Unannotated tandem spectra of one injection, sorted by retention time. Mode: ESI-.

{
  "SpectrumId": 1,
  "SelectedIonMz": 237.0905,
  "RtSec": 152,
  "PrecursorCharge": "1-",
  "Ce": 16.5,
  "mz": [237.0913,220.8699,196.0232,193.0742,181.0482,149.8931,147.8956,118.0462,108.9769,106.9761],
  "y": [1.000,0.020,0.030,0.029,0.030,0.043,0.025,0.029,0.043,0.040]
}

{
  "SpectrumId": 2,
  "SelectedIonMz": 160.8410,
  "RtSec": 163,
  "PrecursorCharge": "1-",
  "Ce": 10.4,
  "mz": [160.8407,143.8606,143.8453,118.0323,102.1408],
  "y": [1.000,0.244,0.210,0.505,0.128]
}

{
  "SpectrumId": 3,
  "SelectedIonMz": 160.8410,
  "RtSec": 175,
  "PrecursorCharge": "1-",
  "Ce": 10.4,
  "mz": [160.8407,148.0275,125.8733,118.9176,118.0262],
  "y": [1.000,0.414,0.106,0.266,0.095]
}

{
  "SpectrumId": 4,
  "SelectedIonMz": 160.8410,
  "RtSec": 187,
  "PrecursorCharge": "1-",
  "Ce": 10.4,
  "mz": [160.8398,123.9857,118.0300,117.9544],
  "y": [1.000,0.141,0.266,0.262]
}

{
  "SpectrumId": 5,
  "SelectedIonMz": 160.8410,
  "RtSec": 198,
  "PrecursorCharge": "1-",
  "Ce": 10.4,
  "mz": [160.8402,142.8988,120.0053,118.9893],
  "y": [1.000,0.080,0.100,0.055]
}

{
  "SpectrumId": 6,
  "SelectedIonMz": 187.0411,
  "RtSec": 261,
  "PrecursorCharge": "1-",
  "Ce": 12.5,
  "mz": [187.0433,144.9621,116.0258,116.0184,115.0195],
  "y": [0.364,0.044,0.071,0.063,1.000]
}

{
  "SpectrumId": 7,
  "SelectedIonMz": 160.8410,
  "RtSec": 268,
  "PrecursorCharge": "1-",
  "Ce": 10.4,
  "mz": [160.8417,143.8620,130.1377,129.8619,116.9704],
  "y": [1.000,0.126,0.049,0.171,0.089]
}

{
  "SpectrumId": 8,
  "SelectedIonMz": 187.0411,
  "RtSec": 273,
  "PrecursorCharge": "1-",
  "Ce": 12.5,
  "mz": [187.0428,168.8636,118.9975,116.0338,116.0136,115.0202],
  "y": [0.212,0.080,0.098,0.083,0.179,1.000]
}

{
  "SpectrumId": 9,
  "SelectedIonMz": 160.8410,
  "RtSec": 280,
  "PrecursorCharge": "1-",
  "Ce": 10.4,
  "mz": [160.8415,143.9247,119.0271,118.0263,118.0130],
  "y": [1.000,0.072,0.306,0.061,0.057]
}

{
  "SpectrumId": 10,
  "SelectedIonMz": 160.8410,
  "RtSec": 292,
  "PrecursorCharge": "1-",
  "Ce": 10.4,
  "mz": [160.8424,119.0158,118.9781],
  "y": [1.000,0.055,0.114]
}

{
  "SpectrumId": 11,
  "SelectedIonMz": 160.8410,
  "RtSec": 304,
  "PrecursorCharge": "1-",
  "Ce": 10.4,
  "mz": [160.8407,118.0299,116.9459,114.9969,106.0405],
  "y": [1.000,0.852,0.114,0.069,0.090]
}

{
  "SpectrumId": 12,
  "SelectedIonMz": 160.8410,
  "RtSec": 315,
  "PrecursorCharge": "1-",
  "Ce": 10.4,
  "mz": [160.8412,118.0112],
  "y": [1.000,0.101]
}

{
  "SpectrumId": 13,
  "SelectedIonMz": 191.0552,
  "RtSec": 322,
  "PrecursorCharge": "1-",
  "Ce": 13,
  "mz": [191.0568,175.0431,173.0261,160.8423,160.8156,158.8465,128.9903,127.0428,109.0310,104.9826],
  "y": [1.000,0.053,0.104,0.343,0.095,0.694,0.078,0.064,0.048,0.055]
}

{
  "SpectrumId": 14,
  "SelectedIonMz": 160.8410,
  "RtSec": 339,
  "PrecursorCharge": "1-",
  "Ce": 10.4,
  "mz": [160.8376,116.9868],
  "y": [1.000,0.126]
}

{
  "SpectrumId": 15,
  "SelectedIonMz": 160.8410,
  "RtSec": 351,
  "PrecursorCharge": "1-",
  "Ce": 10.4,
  "mz": [160.8409,144.8723,142.9913,118.0226],
  "y": [1.000,0.177,0.272,0.162]
}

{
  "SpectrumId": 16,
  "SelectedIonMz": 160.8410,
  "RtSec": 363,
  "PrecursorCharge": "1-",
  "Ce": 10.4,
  "mz": [160.8381,143.8522,142.8989,119.0011,118.0224],
  "y": [1.000,0.144,0.115,0.274,0.161]
}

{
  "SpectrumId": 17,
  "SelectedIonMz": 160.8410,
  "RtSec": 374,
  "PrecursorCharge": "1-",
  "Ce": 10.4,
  "mz": [160.8376,125.8731,118.0322,118.0186,116.9809],
  "y": [1.000,0.114,0.130,0.171,0.511]
}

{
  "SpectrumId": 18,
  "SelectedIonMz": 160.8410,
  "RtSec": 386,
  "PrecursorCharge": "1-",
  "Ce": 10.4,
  "mz": [160.8380,135.0232,134.0253,129.8669,118.9006,118.0197,116.9958],
  "y": [1.000,0.177,0.118,0.204,0.169,0.140,0.045]
}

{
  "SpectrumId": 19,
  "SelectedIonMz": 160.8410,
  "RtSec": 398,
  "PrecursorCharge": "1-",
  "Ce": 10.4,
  "mz": [160.8395,119.0153],
  "y": [1.000,0.129]
}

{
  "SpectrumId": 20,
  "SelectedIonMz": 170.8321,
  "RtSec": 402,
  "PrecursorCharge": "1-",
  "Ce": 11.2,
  "mz": [144.9890,134.8654,132.8628,131.0708,129.0417,119.0159,106.0378],
  "y": [0.147,1.000,0.229,0.193,0.256,0.662,0.050]
}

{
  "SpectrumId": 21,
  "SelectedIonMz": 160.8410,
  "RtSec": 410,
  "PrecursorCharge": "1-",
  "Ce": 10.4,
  "mz": [160.8410,139.4403],
  "y": [1.000,0.311]
}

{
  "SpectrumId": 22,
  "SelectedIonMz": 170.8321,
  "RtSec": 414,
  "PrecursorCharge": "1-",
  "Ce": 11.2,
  "mz": [170.8331,136.9342,136.8620,130.0999],
  "y": [1.000,0.267,0.262,0.027]
}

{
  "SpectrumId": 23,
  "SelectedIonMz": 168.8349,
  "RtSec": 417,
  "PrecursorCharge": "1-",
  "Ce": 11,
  "mz": [168.8338,136.8615,134.8686,134.8534,125.0387,125.0227,104.9898],
  "y": [1.000,0.243,0.581,0.295,0.089,0.414,0.434]
}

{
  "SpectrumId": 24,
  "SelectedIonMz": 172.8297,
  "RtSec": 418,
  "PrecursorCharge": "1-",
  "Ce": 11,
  "mz": [172.8281,143.0165,136.8416,130.9679,130.0358,121.0221,116.9998,112.0293,103.0350,102.9691],
  "y": [0.175,0.321,0.112,1.000,0.372,0.095,0.458,0.113,0.150,0.154]
}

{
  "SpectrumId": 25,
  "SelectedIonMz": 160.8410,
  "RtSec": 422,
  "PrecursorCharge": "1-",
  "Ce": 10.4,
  "mz": [160.8412,149.0344,142.9825,129.8578,118.0262],
  "y": [1.000,0.120,0.224,0.151,0.091]
}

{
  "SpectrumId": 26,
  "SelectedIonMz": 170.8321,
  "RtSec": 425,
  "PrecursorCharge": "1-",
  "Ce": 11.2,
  "mz": [154.9491,154.9256,134.8449,125.0971,104.9987,104.9707,101.0077],
  "y": [0.733,0.563,0.711,0.242,0.308,1.000,0.753]
}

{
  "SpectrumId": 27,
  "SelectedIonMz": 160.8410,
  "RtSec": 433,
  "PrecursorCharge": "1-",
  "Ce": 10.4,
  "mz": [160.8422,118.0300],
  "y": [1.000,0.055]
}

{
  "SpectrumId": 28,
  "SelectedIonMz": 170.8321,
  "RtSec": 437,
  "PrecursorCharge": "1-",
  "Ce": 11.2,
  "mz": [170.8336,142.9905,136.9352,136.8609,130.9395,119.0194,112.9386,101.0038],
  "y": [1.000,0.122,0.346,0.359,0.211,0.322,0.051,0.239]
}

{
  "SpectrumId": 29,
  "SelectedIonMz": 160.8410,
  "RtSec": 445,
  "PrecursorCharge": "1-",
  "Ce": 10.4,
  "mz": [143.8670,118.9908,101.9825],
  "y": [0.660,1.000,0.421]
}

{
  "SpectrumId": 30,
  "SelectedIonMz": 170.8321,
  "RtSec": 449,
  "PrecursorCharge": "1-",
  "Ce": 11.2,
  "mz": [170.8290,155.0727,154.9949,154.9524,136.9185,116.9765,115.0232],
  "y": [1.000,0.598,0.356,0.204,0.191,0.089,0.500]
}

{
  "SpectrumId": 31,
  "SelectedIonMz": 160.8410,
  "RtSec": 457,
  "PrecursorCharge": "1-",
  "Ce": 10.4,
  "mz": [160.8411,119.0346],
  "y": [1.000,0.134]
}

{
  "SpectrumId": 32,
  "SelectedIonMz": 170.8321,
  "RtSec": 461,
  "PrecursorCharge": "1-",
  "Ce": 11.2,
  "mz": [170.8293,138.8898,136.9190,136.8395,111.0733,104.9968],
  "y": [1.000,0.142,0.132,0.152,0.189,0.344]
}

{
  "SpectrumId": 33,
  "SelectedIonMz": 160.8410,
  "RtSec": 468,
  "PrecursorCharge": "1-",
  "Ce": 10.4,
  "mz": [160.8411,118.0266],
  "y": [1.000,0.074]
}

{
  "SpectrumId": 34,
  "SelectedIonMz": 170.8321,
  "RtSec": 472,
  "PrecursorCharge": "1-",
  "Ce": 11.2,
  "mz": [170.8311,154.9301,142.9863,136.8614,130.0869,120.9914,118.9978,111.0826],
  "y": [1.000,0.058,0.085,0.243,0.140,0.192,0.199,0.035]
}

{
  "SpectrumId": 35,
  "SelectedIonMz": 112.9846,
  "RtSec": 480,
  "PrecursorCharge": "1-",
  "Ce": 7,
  "mz": [112.9860,112.9747],
  "y": [0.823,1.000]
}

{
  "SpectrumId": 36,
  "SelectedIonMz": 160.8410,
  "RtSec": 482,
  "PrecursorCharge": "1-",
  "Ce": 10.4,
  "mz": [160.8417,132.0250,130.9500,117.9589],
  "y": [1.000,0.055,0.353,0.097]
}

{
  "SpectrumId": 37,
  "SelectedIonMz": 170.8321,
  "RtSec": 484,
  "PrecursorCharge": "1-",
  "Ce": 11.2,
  "mz": [170.8329,154.9503,138.8602,122.9990,104.9965],
  "y": [1.000,0.105,0.083,0.089,0.241]
}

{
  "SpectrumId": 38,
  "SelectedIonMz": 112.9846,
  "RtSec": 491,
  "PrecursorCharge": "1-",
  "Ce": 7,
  "mz": [112.9808,112.9708],
  "y": [1.000,0.453]
}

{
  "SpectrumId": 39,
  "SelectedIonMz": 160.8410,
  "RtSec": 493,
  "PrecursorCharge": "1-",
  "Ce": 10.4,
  "mz": [158.1932,121.0645],
  "y": [0.122,1.000]
}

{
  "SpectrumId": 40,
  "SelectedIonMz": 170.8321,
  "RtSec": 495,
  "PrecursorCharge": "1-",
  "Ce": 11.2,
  "mz": [170.8336,154.9427,150.0114,136.9271,115.0193,106.9782],
  "y": [1.000,0.217,0.079,0.145,0.224,0.786]
}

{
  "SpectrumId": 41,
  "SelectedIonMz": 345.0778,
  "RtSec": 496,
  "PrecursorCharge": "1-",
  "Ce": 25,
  "mz": [345.0798,239.0647,238.0871,238.0627,237.0877,235.0739,193.0399,125.9909,124.9893,106.9681],
  "y": [0.270,0.042,0.187,0.104,1.000,0.042,0.063,0.047,0.344,0.048]
}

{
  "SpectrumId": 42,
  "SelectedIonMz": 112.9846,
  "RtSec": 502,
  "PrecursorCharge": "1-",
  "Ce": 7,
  "mz": [112.9857,112.9681],
  "y": [1.000,0.289]
}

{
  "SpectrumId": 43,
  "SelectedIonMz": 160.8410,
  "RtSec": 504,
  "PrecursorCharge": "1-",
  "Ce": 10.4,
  "mz": [160.8409,159.0352,119.0080,118.9890],
  "y": [1.000,0.027,0.113,0.222]
}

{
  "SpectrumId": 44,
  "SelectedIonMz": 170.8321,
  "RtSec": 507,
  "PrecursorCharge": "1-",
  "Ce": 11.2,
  "mz": [170.8286,154.9483,151.0172,138.0009,137.0043,107.9868,106.9904,106.9793],
  "y": [1.000,0.208,0.085,0.151,0.051,0.195,0.048,0.151]
}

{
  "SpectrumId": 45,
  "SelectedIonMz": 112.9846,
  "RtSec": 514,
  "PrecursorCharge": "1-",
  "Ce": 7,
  "mz": [112.9825,112.9639],
  "y": [1.000,0.911]
}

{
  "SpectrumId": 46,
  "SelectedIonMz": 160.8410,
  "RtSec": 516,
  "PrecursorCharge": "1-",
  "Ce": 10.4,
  "mz": [160.8414,118.0108],
  "y": [1.000,0.162]
}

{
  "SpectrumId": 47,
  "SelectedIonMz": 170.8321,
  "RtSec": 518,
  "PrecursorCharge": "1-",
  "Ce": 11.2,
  "mz": [170.8331,163.0340,112.9877,100.9968],
  "y": [1.000,0.063,0.672,0.237]
}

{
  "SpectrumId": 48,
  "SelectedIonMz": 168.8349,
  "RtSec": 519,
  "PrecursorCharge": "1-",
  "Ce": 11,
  "mz": [168.8369,142.9905,136.8579,132.8632,127.0284,125.0231,120.9885,114.0062],
  "y": [1.000,0.102,0.175,0.363,0.123,0.071,0.239,0.304]
}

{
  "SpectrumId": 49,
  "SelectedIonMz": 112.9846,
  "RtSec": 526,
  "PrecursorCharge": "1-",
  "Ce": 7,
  "mz": [112.9859,112.9658],
  "y": [0.994,1.000]
}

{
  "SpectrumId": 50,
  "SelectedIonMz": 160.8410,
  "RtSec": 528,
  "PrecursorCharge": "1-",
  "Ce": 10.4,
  "mz": [160.8415,118.0300],
  "y": [1.000,0.093]
}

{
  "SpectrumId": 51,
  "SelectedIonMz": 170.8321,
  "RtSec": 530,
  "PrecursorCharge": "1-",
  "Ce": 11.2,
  "mz": [170.8328,154.9473,142.9962,136.8417,135.9996,134.8638,131.0788],
  "y": [1.000,0.048,0.103,0.104,0.148,0.134,0.042]
}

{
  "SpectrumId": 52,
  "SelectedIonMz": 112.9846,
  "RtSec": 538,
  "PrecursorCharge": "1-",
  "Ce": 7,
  "mz": [113.0306,113.0042,112.9767],
  "y": [0.131,0.087,1.000]
}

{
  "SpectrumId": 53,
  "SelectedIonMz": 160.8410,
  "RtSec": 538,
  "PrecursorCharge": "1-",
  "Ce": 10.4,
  "mz": [160.8407,118.4994],
  "y": [1.000,0.109]
}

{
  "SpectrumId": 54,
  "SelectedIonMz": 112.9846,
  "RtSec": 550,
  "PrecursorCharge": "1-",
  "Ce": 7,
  "mz": [112.9843],
  "y": [1.000]
}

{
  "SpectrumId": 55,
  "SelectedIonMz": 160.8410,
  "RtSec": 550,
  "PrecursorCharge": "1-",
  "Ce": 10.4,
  "mz": [160.8380,142.9673,120.9914,118.0288],
  "y": [1.000,0.192,0.176,0.128]
}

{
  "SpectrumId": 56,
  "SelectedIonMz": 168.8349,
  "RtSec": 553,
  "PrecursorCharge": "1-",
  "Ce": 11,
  "mz": [168.8347,132.8648,112.9857,109.0590],
  "y": [1.000,0.398,0.205,0.145]
}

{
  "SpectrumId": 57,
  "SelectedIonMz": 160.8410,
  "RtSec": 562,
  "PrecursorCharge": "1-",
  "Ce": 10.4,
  "mz": [160.8409,127.8577],
  "y": [1.000,0.056]
}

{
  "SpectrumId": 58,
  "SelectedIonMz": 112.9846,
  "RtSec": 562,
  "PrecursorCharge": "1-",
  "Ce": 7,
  "mz": [112.9861],
  "y": [1.000]
}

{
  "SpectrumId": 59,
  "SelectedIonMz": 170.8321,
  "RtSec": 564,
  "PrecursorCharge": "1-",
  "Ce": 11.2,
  "mz": [170.8309,127.0772],
  "y": [1.000,0.224]
}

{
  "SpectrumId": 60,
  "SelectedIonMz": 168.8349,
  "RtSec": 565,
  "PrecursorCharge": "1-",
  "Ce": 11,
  "mz": [168.8354,144.0375,142.9921,132.8508,126.0257,125.0268,125.0006,124.0167,104.9716],
  "y": [1.000,0.202,0.254,0.138,0.091,0.219,0.138,0.168,0.238]
}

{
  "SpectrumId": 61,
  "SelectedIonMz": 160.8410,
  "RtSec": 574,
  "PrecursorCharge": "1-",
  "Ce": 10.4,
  "mz": [160.8417,118.9855],
  "y": [1.000,0.085]
}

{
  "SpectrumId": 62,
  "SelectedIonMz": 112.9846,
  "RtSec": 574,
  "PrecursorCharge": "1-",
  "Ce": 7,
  "mz": [112.9860],
  "y": [1.000]
}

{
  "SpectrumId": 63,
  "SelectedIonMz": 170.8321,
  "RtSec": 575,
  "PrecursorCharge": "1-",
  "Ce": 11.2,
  "mz": [170.8329,154.9516,144.0291,142.9655,137.8749,136.9353,134.8651,133.0074,120.8536,112.9858],
  "y": [1.000,0.200,0.129,0.242,0.362,0.090,0.219,0.354,0.199,0.105]
}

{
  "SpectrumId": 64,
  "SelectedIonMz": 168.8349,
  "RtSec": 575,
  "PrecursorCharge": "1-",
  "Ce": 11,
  "mz": [168.8349,144.0378,134.8654,127.0833,125.0206,124.0355,104.9807],
  "y": [1.000,0.405,0.369,0.039,0.561,0.023,0.193]
}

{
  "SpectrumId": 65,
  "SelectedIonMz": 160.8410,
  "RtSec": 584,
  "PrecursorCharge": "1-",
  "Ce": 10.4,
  "mz": [160.8412,139.0215,118.0303],
  "y": [1.000,0.206,0.149]
}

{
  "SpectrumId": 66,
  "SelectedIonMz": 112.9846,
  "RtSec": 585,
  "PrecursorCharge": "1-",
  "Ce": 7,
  "mz": [112.9796],
  "y": [1.000]
}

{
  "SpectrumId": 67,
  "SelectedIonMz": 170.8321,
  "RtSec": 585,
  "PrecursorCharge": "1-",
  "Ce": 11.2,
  "mz": [170.8355,136.9230,127.0087],
  "y": [1.000,0.217,0.109]
}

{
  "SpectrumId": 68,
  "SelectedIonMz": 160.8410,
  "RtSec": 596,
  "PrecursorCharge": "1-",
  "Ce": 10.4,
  "mz": [160.8436,113.0079],
  "y": [1.000,0.084]
}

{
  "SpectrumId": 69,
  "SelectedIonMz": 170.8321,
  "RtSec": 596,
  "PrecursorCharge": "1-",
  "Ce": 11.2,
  "mz": [170.8309,112.0771,102.9554,101.0149],
  "y": [1.000,0.463,0.055,0.498]
}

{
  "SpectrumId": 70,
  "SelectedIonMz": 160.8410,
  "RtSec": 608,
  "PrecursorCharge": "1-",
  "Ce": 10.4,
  "mz": [160.8370,121.1717,118.0281],
  "y": [0.591,0.071,1.000]
}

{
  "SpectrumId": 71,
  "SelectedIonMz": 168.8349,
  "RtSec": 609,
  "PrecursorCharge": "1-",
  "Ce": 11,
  "mz": [168.8360,142.9939,141.0164,136.9110,134.8654,132.8548,125.0270,104.9751],
  "y": [1.000,0.055,0.038,0.113,0.143,0.106,0.030,0.101]
}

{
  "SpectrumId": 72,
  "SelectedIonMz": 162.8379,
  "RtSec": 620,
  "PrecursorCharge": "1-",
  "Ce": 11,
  "mz": [162.8376,143.9915,120.0096,109.0309],
  "y": [1.000,0.023,0.036,0.161]
}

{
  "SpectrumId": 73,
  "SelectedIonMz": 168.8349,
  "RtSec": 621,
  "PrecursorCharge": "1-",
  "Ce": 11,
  "mz": [168.8354,136.8618,134.8655,134.8368,132.8705,127.1147,125.0155,124.9965,120.9913,102.9860],
  "y": [1.000,0.252,0.156,0.145,0.142,0.160,0.395,0.107,0.152,0.157]
}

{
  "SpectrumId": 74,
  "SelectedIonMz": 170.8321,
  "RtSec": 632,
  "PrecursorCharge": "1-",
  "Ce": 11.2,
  "mz": [170.8330,136.9269,136.8334,130.9675,123.0029,118.9931],
  "y": [1.000,0.100,0.103,0.287,0.123,0.142]
}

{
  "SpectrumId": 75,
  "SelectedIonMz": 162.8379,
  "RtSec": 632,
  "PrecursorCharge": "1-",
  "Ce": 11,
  "mz": [162.8384,136.9950,120.0168,119.0453,119.0118],
  "y": [1.000,0.186,0.175,0.273,0.197]
}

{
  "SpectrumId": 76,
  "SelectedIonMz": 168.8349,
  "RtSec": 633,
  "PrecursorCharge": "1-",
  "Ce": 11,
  "mz": [168.8373,150.9655,136.8582,136.8431,134.8640,134.8408,125.0180,122.9988,117.9959,104.9910],
  "y": [1.000,0.351,0.284,0.518,0.884,0.279,0.381,0.650,0.204,0.396]
}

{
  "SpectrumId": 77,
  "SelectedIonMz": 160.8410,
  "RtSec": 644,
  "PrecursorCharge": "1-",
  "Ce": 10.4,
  "mz": [160.8420,142.9821,134.0362,118.0297],
  "y": [1.000,0.105,0.190,0.560]
}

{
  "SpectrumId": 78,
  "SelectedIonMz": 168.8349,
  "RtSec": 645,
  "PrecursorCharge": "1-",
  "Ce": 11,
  "mz": [168.8371,142.9925,136.9274,136.8375,134.8646,132.8669,125.0232,108.0226,108.0081,102.9907],
  "y": [0.689,0.119,0.480,0.158,1.000,0.368,0.916,0.116,0.174,0.116]
}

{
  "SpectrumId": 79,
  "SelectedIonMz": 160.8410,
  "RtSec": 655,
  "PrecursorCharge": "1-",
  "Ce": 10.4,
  "mz": [160.8405,148.0638,148.0137,133.0435,120.9761,119.0157,118.0300],
  "y": [1.000,0.018,0.283,0.155,0.245,0.106,0.116]
}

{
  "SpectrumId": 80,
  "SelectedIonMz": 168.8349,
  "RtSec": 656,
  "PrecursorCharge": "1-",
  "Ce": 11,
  "mz": [168.8346,136.8561,134.8624,125.0159,124.0007,122.9950],
  "y": [1.000,0.508,0.781,0.281,0.388,0.285]
}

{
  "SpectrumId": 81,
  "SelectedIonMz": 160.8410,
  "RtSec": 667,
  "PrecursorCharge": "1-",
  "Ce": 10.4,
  "mz": [160.8421,140.9951,135.0228,122.9797,118.0243],
  "y": [1.000,0.098,0.072,0.137,0.121]
}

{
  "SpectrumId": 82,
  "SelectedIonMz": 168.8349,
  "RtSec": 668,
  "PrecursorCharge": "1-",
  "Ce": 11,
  "mz": [168.8333,138.9514,136.8660,134.8651,134.8447,125.0220,124.9686,104.9940,104.9810,102.9984],
  "y": [1.000,0.154,0.219,0.891,0.515,0.789,0.213,0.566,0.221,0.333]
}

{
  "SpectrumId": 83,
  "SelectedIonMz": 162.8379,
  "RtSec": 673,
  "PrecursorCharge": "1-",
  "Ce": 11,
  "mz": [162.8381,121.0059,120.0056,119.0117,116.9847,114.9821],
  "y": [1.000,0.068,0.141,0.469,0.253,0.137]
}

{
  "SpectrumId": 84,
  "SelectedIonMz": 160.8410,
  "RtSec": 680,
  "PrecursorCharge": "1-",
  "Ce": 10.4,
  "mz": [160.8417,119.0308,118.0256,114.9969,112.9894],
  "y": [1.000,0.081,0.742,0.134,0.182]
}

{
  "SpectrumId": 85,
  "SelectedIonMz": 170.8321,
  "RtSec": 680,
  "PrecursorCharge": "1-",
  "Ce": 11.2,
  "mz": [170.8326,157.8518,136.8596,136.8395,134.8636,133.0723,132.9875,130.9619,128.0001,104.9942],
  "y": [1.000,0.094,0.488,0.063,0.245,0.064,0.217,0.118,0.163,0.172]
}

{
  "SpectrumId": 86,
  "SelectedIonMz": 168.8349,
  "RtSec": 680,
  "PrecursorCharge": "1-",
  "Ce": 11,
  "mz": [168.8348,136.8591,135.1767,134.8655,132.8469,125.0190,124.0117,123.0067,111.0043,104.9792],
  "y": [0.214,0.215,0.075,1.000,0.139,0.470,0.094,0.245,0.305,0.178]
}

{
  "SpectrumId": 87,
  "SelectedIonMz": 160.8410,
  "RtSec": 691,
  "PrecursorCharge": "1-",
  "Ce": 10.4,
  "mz": [160.8420,120.0513,119.0138,118.0111,116.9119,114.9745],
  "y": [1.000,0.042,0.181,0.170,0.074,0.110]
}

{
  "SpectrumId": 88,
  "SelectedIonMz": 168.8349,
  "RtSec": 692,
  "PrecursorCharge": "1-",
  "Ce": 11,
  "mz": [168.8335,142.9910,140.9699,136.8538,134.8647,132.8508,126.0264,120.9876,110.0483,100.0057],
  "y": [0.623,0.378,0.219,0.109,1.000,0.149,0.321,0.155,0.275,0.194]
}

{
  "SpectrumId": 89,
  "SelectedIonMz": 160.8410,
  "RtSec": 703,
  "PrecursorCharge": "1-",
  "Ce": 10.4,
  "mz": [160.8415,145.8905,135.0350,119.0118,118.0346,113.0190,101.0038],
  "y": [1.000,0.150,0.177,0.159,0.233,0.108,0.240]
}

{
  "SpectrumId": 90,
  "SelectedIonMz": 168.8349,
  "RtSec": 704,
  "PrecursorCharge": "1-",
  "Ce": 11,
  "mz": [168.8354,142.9924,136.8457,134.8612,132.8669,125.0238,125.0057,107.0152,104.9932,104.9796],
  "y": [0.965,0.199,0.322,1.000,0.502,0.337,0.337,0.193,0.307,0.266]
}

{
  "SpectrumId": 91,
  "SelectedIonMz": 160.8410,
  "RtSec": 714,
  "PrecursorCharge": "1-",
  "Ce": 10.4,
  "mz": [160.8386,142.9940,142.9777,118.9245,118.0316],
  "y": [1.000,0.070,0.072,0.069,0.500]
}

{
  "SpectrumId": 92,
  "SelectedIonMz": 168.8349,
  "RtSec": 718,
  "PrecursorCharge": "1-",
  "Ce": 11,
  "mz": [168.8357,136.8591,134.8636,132.8708,132.8588,125.0259,125.0063,120.9842,112.0082,102.9944],
  "y": [0.773,0.203,1.000,0.184,0.120,0.194,0.411,0.286,0.203,0.243]
}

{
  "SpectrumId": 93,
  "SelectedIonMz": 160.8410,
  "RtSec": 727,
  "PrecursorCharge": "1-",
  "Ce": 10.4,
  "mz": [142.9935,132.9913,118.0300,118.0147],
  "y": [1.000,0.430,0.429,0.909]
}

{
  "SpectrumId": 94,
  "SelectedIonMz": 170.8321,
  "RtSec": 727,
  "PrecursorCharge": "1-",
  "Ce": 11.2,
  "mz": [170.8301,167.7915,139.9753,136.8635,136.8453,134.8617],
  "y": [1.000,0.180,0.158,0.355,0.254,0.562]
}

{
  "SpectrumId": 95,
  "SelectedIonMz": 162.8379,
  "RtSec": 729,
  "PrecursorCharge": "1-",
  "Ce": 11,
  "mz": [162.8387,144.9885,143.0946,132.8669,116.9845,114.9857,101.0244],
  "y": [1.000,0.100,0.042,0.131,0.094,0.131,0.114]
}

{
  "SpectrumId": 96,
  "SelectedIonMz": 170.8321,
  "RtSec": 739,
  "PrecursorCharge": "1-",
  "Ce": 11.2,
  "mz": [170.8344,143.0321,136.8578,134.8650,129.0201,125.0004,120.9876,116.9958,104.9795,102.9867],
  "y": [1.000,0.248,0.696,0.440,0.538,0.736,0.202,0.189,0.590,0.254]
}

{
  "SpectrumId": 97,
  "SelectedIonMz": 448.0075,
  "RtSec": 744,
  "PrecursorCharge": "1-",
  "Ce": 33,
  "mz": [351.0439,350.0410,349.9806,335.0179,320.0323,319.0238,306.0701,306.0235,230.9939,229.9964],
  "y": [0.090,0.297,0.083,0.163,0.068,0.095,0.219,0.075,0.076,1.000]
}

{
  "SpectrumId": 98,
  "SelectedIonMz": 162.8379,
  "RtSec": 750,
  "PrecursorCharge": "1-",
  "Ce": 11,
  "mz": [162.8388,144.9891,144.9714,143.0071,123.9974,119.0137,118.9890,114.9804],
  "y": [1.000,0.453,0.475,0.114,0.074,0.044,0.232,0.187]
}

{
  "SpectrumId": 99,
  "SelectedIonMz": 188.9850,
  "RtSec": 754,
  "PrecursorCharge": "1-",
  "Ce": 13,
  "mz": [170.9769,146.9994,110.0323,110.0198,109.0275,108.0057],
  "y": [0.076,0.089,0.080,0.046,1.000,0.078]
}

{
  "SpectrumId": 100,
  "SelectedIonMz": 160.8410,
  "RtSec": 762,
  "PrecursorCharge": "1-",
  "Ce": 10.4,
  "mz": [160.8413,142.9950,142.9738,140.9947,124.1641,119.0308,119.0120,118.0297,114.9969,114.0243],
  "y": [1.000,0.341,0.322,0.126,0.066,0.242,0.234,0.209,0.116,0.137]
}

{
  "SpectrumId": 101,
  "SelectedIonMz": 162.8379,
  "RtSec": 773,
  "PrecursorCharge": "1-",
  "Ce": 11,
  "mz": [120.0286,119.0082,115.0044,107.0335],
  "y": [0.557,1.000,0.135,0.423]
}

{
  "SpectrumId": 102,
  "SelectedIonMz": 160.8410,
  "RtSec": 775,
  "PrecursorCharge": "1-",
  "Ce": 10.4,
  "mz": [160.8412,142.9988,135.0134,120.0167,119.0042,118.0527,118.0302,118.0040],
  "y": [1.000,0.264,0.210,0.142,0.294,0.103,0.822,0.535]
}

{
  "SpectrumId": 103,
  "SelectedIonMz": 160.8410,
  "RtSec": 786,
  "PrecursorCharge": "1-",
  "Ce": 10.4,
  "mz": [160.8407,143.8659,142.9872,119.0135,118.0203,101.0038],
  "y": [1.000,0.234,0.439,0.290,0.240,0.144]
}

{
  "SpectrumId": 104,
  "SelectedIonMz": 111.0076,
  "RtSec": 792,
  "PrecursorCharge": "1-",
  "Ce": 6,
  "mz": [111.0546,111.0078,110.9933,110.9526],
  "y": [0.013,1.000,0.185,0.078]
}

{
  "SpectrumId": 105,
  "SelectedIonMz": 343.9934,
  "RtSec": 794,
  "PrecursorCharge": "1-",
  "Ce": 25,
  "mz": [256.0161,227.9831,226.9750,226.9565,213.0272,212.0226,200.9732,185.9464,184.9417,156.9792],
  "y": [0.738,1.000,0.344,0.249,0.224,0.688,0.750,0.232,0.226,0.219]
}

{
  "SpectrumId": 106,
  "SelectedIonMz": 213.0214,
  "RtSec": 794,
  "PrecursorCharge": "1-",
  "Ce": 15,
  "mz": [196.9028,192.9632,167.0134,154.9403,136.9315,134.0665,133.0632,132.0600,128.9948,127.0379],
  "y": [0.173,0.054,0.057,0.128,0.101,0.117,1.000,0.075,0.096,0.056]
}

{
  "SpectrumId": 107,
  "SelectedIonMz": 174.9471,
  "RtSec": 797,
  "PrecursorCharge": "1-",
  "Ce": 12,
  "mz": [174.9475,161.0089,159.8854,157.9335,156.9427,154.9492,139.9342,138.9256,136.9353,128.9942],
  "y": [0.436,0.160,0.141,0.256,0.295,0.366,0.231,0.577,1.000,0.173]
}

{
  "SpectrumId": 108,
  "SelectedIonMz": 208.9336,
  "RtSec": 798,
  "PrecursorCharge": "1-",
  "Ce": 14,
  "mz": [174.9509,163.0031,154.9258,153.1154,142.9906,142.9530,140.9950,133.0621,123.0029,116.9967],
  "y": [0.992,0.880,0.748,0.885,1.000,0.568,0.918,0.732,0.549,0.814]
}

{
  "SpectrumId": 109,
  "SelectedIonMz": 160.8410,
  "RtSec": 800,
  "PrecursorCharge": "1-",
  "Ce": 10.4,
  "mz": [161.0568,160.8424,160.8316,160.0203],
  "y": [0.110,1.000,0.377,0.487]
}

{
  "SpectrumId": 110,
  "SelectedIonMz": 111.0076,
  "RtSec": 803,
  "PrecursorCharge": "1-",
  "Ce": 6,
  "mz": [111.0509,111.0069,110.9904],
  "y": [0.116,0.388,1.000]
}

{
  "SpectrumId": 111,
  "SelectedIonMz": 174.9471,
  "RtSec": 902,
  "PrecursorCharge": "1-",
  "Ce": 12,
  "mz": [174.9496,156.9527,156.9346,154.9426,148.9988,138.9206,138.9014,136.9362,134.0458,116.8866],
  "y": [0.400,0.211,0.201,0.179,0.120,0.367,0.310,1.000,0.123,0.204]
}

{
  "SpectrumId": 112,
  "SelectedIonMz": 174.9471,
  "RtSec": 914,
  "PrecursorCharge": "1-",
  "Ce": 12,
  "mz": [174.9491,156.9438,154.9475,148.9945,140.9194,138.9270,138.9124,137.9359,136.9220,102.9872],
  "y": [0.166,0.281,1.000,0.216,0.199,0.480,0.724,0.228,0.384,0.162]
}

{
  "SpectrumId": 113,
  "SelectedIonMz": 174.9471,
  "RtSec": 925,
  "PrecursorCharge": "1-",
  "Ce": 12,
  "mz": [156.9435,155.9361,154.9458,154.9347,148.0179,145.0296,140.9038,138.9293,136.9358,121.0305],
  "y": [0.665,0.193,0.502,0.474,0.141,0.157,0.195,0.883,1.000,0.299]
}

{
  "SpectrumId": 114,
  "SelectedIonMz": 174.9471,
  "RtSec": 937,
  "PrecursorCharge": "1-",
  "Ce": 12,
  "mz": [161.0134,156.9431,156.9219,154.9475,138.9328,137.9231,136.9555,136.9338,136.9168,105.0112],
  "y": [0.264,0.299,0.236,0.456,1.000,0.215,0.231,0.595,0.454,0.332]
}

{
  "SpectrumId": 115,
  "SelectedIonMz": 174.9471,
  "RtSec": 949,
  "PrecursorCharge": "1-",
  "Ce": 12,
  "mz": [158.9281,156.9432,155.9464,154.9474,139.9312,138.9299,137.9357,136.9346,121.0149,121.0030],
  "y": [0.149,0.213,0.207,0.303,0.159,0.498,0.367,1.000,0.231,0.156]
}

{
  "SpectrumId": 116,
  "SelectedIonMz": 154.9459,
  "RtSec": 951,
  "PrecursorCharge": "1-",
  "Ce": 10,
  "mz": [154.9444,138.9333,138.9147,137.9230,136.9353],
  "y": [0.045,0.455,0.124,0.102,1.000]
}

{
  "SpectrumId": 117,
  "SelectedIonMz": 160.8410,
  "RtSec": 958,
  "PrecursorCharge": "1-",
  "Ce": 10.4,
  "mz": [160.8428,134.0346,121.0113,120.0374,118.0302],
  "y": [0.923,0.432,0.683,0.718,1.000]
}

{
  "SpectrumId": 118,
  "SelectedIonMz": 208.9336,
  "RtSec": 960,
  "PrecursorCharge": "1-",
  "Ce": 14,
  "mz": [192.9642,175.0195,172.9537,155.9501,154.9444,154.9332,136.9341,120.9270,116.9954,107.9979],
  "y": [0.519,0.390,0.878,0.319,0.935,0.775,1.000,0.574,0.505,0.660]
}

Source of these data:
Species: Homo sapiens
Acquired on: Agilent 6550 QTOF
Sample: method: HILIC negative mode; material: follicular fluid; fertility status: Control; sample source: Follicular fluid
Data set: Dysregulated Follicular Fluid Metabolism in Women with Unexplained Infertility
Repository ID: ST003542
